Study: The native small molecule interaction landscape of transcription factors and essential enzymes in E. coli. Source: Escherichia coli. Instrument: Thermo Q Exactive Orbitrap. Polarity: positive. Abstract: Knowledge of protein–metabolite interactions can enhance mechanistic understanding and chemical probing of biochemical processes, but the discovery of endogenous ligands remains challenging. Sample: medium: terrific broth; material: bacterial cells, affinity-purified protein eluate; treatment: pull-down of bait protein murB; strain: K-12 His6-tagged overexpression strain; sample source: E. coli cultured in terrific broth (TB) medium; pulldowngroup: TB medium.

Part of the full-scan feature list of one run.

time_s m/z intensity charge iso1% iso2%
62 257.034 1.5e5 - - -
62 1216.676 1.5e5 - - -
64 603.953 1.1e6 - - -
64 541.978 9.2e5 - - -
64 261.130 8.0e5 - - -
64 303.141 5.8e5 - - -
64 307.114 3.9e5 - - -
64 305.156 3.9e5 - - -
64 753.906 2.7e5 - - -
64 731.924 2.4e5 - - -
64 793.925 2.3e5 - - -
64 500.879 2.0e5 - - -
64 775.887 2.0e5 - - -
64 1391.287 1.8e5 - - -
64 400.902 1.6e5 - - -
65 236.235 2.2e6 - - -
65 237.244 2.1e6 1 6 -
65 742.755 1.3e6 - - -
65 476.007 8.4e5 - - -
65 669.924 7.1e5 - - -
65 445.872 5.9e5 - - -
65 625.961 4.8e5 - - -
65 665.979 4.6e5 - - -
65 1144.629 4.2e5 - - -
65 749.961 3.6e5 - - -
65 235.334 2.9e5 - - -
65 181.131 2.8e5 - - -
65 833.943 2.7e5 - - -
65 511.844 2.7e5 - - -
65 815.906 2.5e5 - - -
65 917.925 2.5e5 - - -
65 164.143 2.3e5 - - -
65 1001.906 2.3e5 - - -
65 1169.870 2.2e5 - - -
65 478.872 2.0e5 - - -
65 122.058 2.0e5 - - -
65 844.723 1.9e5 - - -
65 1253.852 1.8e5 - - -
65 1085.889 1.6e5 - - -
65 394.915 1.5e5 - - -
65 413.265 1.4e5 - - -
65 837.888 1.3e5 - - -
65 943.851 1.1e5 - - -
66 128.953 2.2e8 1 1 1
66 234.917 9.3e7 1 3 1
66 274.909 9.1e7 1 2 2
66 340.881 4.9e7 1 4 2
66 168.946 3.8e7 1 1 1
66 380.874 3.1e7 1 4 2
66 446.845 2.3e7 1 5 2
66 424.863 1.3e7 1 5 3
66 486.838 1.2e7 1 5 3
66 552.809 1.2e7 1 6 -
66 208.938 8.5e6 - - -
66 314.902 7.4e6 1 2 2
66 570.846 7.0e6 1 8 5
66 508.846 6.4e6 1 6 -
66 464.882 6.0e6 1 6 4
66 658.773 5.7e6 1 7 5
66 530.827 5.4e6 1 6 4
66 592.828 5.3e6 1 8 6
66 636.791 4.9e6 1 9 5
66 632.846 4.8e6 1 8 7
66 654.828 4.8e6 1 7 7
66 592.802 4.7e6 1 5 3
66 614.810 4.5e6 1 10 4
66 676.810 4.5e6 1 7 6
66 698.792 4.1e6 1 8 5
66 716.828 3.9e6 1 9 6
66 420.866 3.7e6 1 5 -
66 302.904 3.2e6 1 4 -
66 354.894 3.2e6 - - -
66 358.892 3.0e6 - - -
66 782.774 2.7e6 - - -
66 800.810 2.7e6 1 13 6
66 720.773 2.6e6 - - -
66 694.846 2.4e6 1 8 5
66 804.757 2.4e6 1 14 8
66 738.810 2.3e6 1 13 7
66 764.736 2.3e6 1 12 -
66 968.775 2.2e6 1 11 7
66 954.683 2.2e6 1 13 -
66 822.792 2.2e6 1 16 -
66 1052.757 2.2e6 1 16 9
66 906.774 2.1e6 1 16 -
66 342.897 2.0e6 - - -
66 826.737 1.9e6 1 11 -
66 448.862 1.6e6 - - -
66 698.765 1.6e6 - - -
66 1074.738 1.4e6 1 21 -
66 760.792 1.4e6 1 12 -
66 1158.721 1.4e6 1 23 -
66 990.756 1.4e6 1 15 -
66 932.701 1.3e6 1 13 -
66 514.832 1.2e6 - - -
66 928.756 1.2e6 1 18 -
66 1242.703 1.1e6 1 20 -
66 976.664 1.0e6 - - -
66 1096.721 9.8e5 1 16 -
66 950.738 9.8e5 1 18 -
66 1180.703 9.1e5 - - -
66 398.884 8.2e5 - - -
66 866.725 8.1e5 - - -
66 316.920 7.6e5 - - -
66 1100.666 7.4e5 - - -
66 910.722 7.3e5 - - -
66 1264.686 7.2e5 - - -
66 554.825 7.2e5 - - -
66 1056.701 6.9e5 - - -
66 1016.656 6.8e5 - - -
66 1304.704 6.7e5 - - -
66 1034.719 6.3e5 - - -
66 1348.667 6.3e5 - - -
66 870.699 6.2e5 - - -
66 620.797 6.0e5 - - -
66 1410.665 5.8e5 - - -
66 1082.627 5.8e5 - - -
66 1122.621 5.4e5 - - -
66 1140.684 5.4e5 - - -
66 1118.702 5.3e5 - - -
66 1078.683 5.0e5 - - -
66 250.948 4.7e5 - - -
66 405.880 4.7e5 - - -
66 1370.647 4.7e5 - - -
66 1286.666 4.5e5 - - -
66 1224.665 4.4e5 - - -
66 1202.683 4.3e5 - - -
66 581.997 4.3e5 - - -
66 1388.685 4.0e5 - - -
66 1432.646 3.9e5 - - -
66 248.930 3.8e5 - - -
66 1246.646 3.7e5 - - -
66 1038.665 3.6e5 - - -
66 603.978 3.5e5 - - -
66 709.943 3.5e5 - - -
66 994.701 3.4e5 - - -
66 532.869 3.4e5 - - -
66 722.815 3.3e5 - - -
66 462.876 3.2e5 - - -
66 1294.554 3.1e5 - - -
66 1162.663 3.0e5 - - -
66 470.869 2.8e5 - - -
66 647.942 2.7e5 - - -
66 1184.646 2.7e5 - - -
66 1494.645 2.5e5 - - -
66 157.083 2.4e5 - - -
66 888.711 2.4e5 - - -
66 544.843 2.3e5 - - -
66 682.797 2.2e5 - - -
66 393.028 2.2e5 - - -
66 382.889 2.2e5 - - -
66 638.833 2.2e5 - - -
66 1312.594 2.1e5 - - -
66 889.745 2.0e5 - - -
66 709.916 1.9e5 - - -
66 1300.658 1.7e5 - - -
66 784.815 1.6e5 - - -
66 744.796 1.6e5 - - -
66 162.127 1.4e5 - - -
66 722.779 1.2e5 - - -
66 112.073 1.2e5 - - -
67 318.899 1.8e7 1 4 2
67 402.881 1.4e7 1 6 3
67 486.864 9.0e6 1 8 3
67 296.917 8.2e6 1 5 3
67 380.899 5.7e6 1 4 2
67 252.928 5.6e6 1 3 -
67 526.882 5.3e6 1 8 4
67 548.864 5.2e6 1 10 5
67 124.109 5.1e6 1 7 -
67 884.792 2.7e6 1 11 6
67 408.868 2.3e6 - - -
67 610.864 2.2e6 1 7 -
67 1136.739 2.0e6 1 16 13
67 212.935 1.7e6 - - -
67 778.828 1.4e6 1 10 -
67 236.933 1.4e6 - - -
67 358.917 1.3e6 - - -
67 1220.721 1.1e6 1 32 -
67 442.900 1.0e6 - - -
67 1012.738 9.2e5 - - -
67 1030.775 8.7e5 1 16 -
67 1326.685 8.2e5 1 17 -
67 844.773 7.1e5 - - -
67 862.811 6.9e5 - - -
67 946.792 6.6e5 - - -
67 1114.756 5.9e5 - - -
67 1228.588 4.5e5 - - -
67 1188.593 4.2e5 - - -
67 848.720 4.0e5 - - -
67 643.997 3.5e5 - - -
67 1060.646 3.2e5 - - -
67 700.833 3.1e5 - - -
67 972.719 3.0e5 - - -
67 1206.629 2.8e5 - - -
67 554.850 2.8e5 - - -
67 190.953 2.8e5 - - -
67 528.848 2.7e5 - - -
67 1454.626 2.6e5 - - -
67 660.814 2.5e5 - - -
67 159.149 2.3e5 - - -
67 1268.630 2.3e5 - - -
67 196.940 2.1e5 - - -
67 704.778 2.0e5 - - -
67 1308.647 1.7e5 - - -
67 604.956 1.6e5 - - -
68 186.109 4.0e6 1 12 -
68 414.032 6.2e5 - - -
68 386.887 5.5e5 - - -
68 492.851 4.2e5 - - -
68 576.832 3.6e5 - - -
68 616.851 2.6e5 - - -
68 448.886 2.6e5 - - -
68 598.815 2.1e5 - - -
68 537.981 2.0e5 - - -
68 353.035 1.7e5 - - -
68 332.894 1.3e5 - - -
69 128.915 2.4e5 - - -
69 855.924 1.9e5 - - -
69 631.948 1.2e5 - - -
69 209.941 1.1e5 - - -
71 247.071 1.7e5 - - -
71 155.154 1.1e5 - - -
72 116.143 1.2e6 1 9 -
72 519.997 4.8e5 - - -
72 178.158 2.0e5 - - -
72 128.993 1.9e5 - - -
72 158.154 1.4e5 - - -
72 811.961 1.4e5 - - -
73 199.216 2.5e5 - - -
73 384.011 1.5e5 - - -
73 577.955 1.2e5 - - -
74 183.185 5.6e5 1 11 -
74 599.936 1.9e5 - - -
74 235.332 1.8e5 - - -
74 144.138 1.6e5 - - -
75 290.852 2.0e5 - - -
75 235.140 1.8e5 - - -
75 122.096 1.1e5 - - -
76 562.858 1.0e5 - - -
78 304.026 1.7e5 - - -
79 330.845 1.6e5 - - -
80 184.888 3.3e5 - - -
80 224.881 2.3e5 - - -
80 493.972 1.0e5 - - -
82 235.143 1.1e5 - - -
84 203.243 1.1e5 - - -
86 224.086 1.1e5 - - -
91 297.212 3.7e5 - - -
91 260.063 2.6e5 - - -
91 282.044 2.1e5 - - -
91 469.147 1.7e5 - - -
91 363.183 1.2e5 - - -
92 181.100 2.2e5 - - -
92 403.176 2.2e5 - - -
92 322.037 1.4e5 - - -
93 257.219 8.8e5 1 15 -
93 118.089 2.6e5 - - -
95 118.158 1.7e5 - - -
98 118.087 1.3e5 - - -
101 265.135 1.4e5 - - -
106 265.363 1.3e5 - - -
110 131.154 2.7e5 - - -
119 184.919 2.5e5 - - -
120 144.927 1.3e6 - - -
120 250.891 3.5e5 - - -
120 146.925 1.1e5 - - -
124 290.883 2.5e5 - - -
128 356.855 1.1e5 - - -
129 156.078 1.6e5 - - -
134 118.157 1.6e5 - - -
143 156.990 1.2e5 - - -
143 216.050 1.2e5 - - -
146 217.048 1.2e5 - - -
150 265.132 1.5e5 - - -
153 304.096 1.6e5 - - -
156 362.194 1.9e5 - - -
157 321.167 3.6e5 - - -
161 302.100 3.5e5 - - -
161 323.163 1.6e5 - - -
162 177.055 2.8e5 - - -
162 118.156 1.9e5 - - -
162 116.962 1.0e5 - - -
168 118.088 1.8e5 - - -
169 126.127 1.1e5 - - -
169 155.154 1.1e5 - - -
173 203.248 3.7e5 - - -
178 265.366 1.1e5 - - -
178 199.073 1.1e5 - - -
179 118.088 1.8e5 - - -
179 709.151 1.3e5 - - -
182 131.154 2.8e5 - - -
182 265.361 1.7e5 - - -
183 203.242 1.2e5 - - -
183 293.172 1.0e5 - - -
184 218.082 3.4e5 - - -
184 156.990 1.4e5 - - -
185 235.332 1.1e5 - - -
189 141.102 1.4e5 - - -
197 118.158 1.2e5 - - -
202 268.256 2.1e5 - - -
202 492.403 2.0e5 - - -
203 265.248 1.6e8 1 15 -
205 118.156 2.4e5 - - -
205 183.185 1.9e5 - - -
205 157.988 1.8e5 - - -
205 353.207 1.4e5 - - -
211 265.366 1.2e5 - - -
216 150.127 3.2e5 - - -
219 118.088 2.4e5 - - -
219 118.158 1.5e5 - - -
224 199.216 4.9e5 - - -
226 118.156 2.0e5 - - -
230 116.143 2.1e5 - - -
230 170.177 2.0e5 - - -
242 128.953 1.1e6 - - -
243 118.090 1.4e5 - - -
244 118.156 2.3e5 - - -
244 164.127 2.3e5 - - -
244 265.361 1.6e5 - - -
246 203.242 1.3e5 - - -
251 118.088 2.2e5 - - -
258 469.147 1.6e5 - - -
262 235.144 1.1e5 - - -
265 118.156 2.6e5 - - -
265 389.282 1.1e5 - - -
276 118.088 2.5e5 - - -
276 178.158 2.0e5 - - -
283 118.087 2.1e5 - - -
283 369.313 1.7e5 - - -
287 118.156 2.0e5 - - -
289 164.143 1.6e5 - - -
289 480.298 1.2e5 - - -
290 363.183 2.9e5 - - -
290 118.157 2.7e5 - - -
295 377.178 1.1e5 - - -
298 403.176 2.5e5 - - -
298 118.090 1.6e5 - - -
299 118.157 2.5e5 - - -
304 265.135 1.3e5 - - -
307 265.360 1.2e5 - - -
308 203.242 1.1e5 - - -
311 164.127 2.2e5 - - -
316 118.088 3.1e5 - - -
316 235.141 1.7e5 - - -
316 265.132 1.4e5 - - -
317 183.149 1.3e5 - - -
318 118.156 2.2e5 - - -
318 300.264 1.6e5 - - -
324 397.137 1.1e5 - - -
324 319.189 1.1e5 - - -
327 365.147 1.2e5 - - -
329 265.134 1.4e5 - - -
331 366.149 1.1e5 - - -
334 383.329 1.8e5 - - -
335 267.254 1.8e6 - - -
336 118.156 3.1e5 - - -
336 279.264 1.9e5 - - -
336 265.363 1.6e5 - - -
337 116.143 6.1e6 1 8 -
343 118.087 2.1e5 - - -
343 469.148 1.1e5 - - -
346 403.176 2.6e5 - - -
346 286.061 2.0e5 - - -
346 480.299 1.2e5 - - -
348 128.953 8.2e5 - - -
348 118.088 3.1e5 - - -
348 178.158 3.0e5 - - -
348 235.142 1.7e5 - - -
350 186.110 2.3e5 - - -
354 124.109 3.4e5 - - -
355 246.068 2.3e5 - - -
357 297.212 7.6e5 - - -
357 180.096 5.3e5 - - -
357 265.366 1.1e5 - - -
358 363.183 2.9e5 - - -
364 118.088 3.3e5 - - -
369 235.332 1.8e5 - - -
371 386.373 1.3e5 - - -
374 265.366 1.2e5 - - -
376 118.156 3.4e5 - - -
376 397.345 1.8e5 - - -
382 235.330 1.5e5 - - -
382 123.091 1.1e5 - - -
384 265.134 1.6e5 - - -
386 293.243 1.0e5 - - -
387 118.088 4.3e5 - - -
387 209.201 1.3e5 - - -
388 321.183 2.0e6 - - -
389 164.127 2.3e5 - - -
392 322.185 3.5e5 - - -
392 297.212 3.0e5 - - -
392 180.097 1.5e5 - - -
392 192.174 1.5e5 - - -
397 425.376 6.6e5 1 31 -
397 105.138 1.4e5 - - -
398 474.333 1.7e5 - - -
399 458.338 3.8e5 1 37 -
399 203.243 1.1e5 - - -
401 365.147 3.3e5 - - -
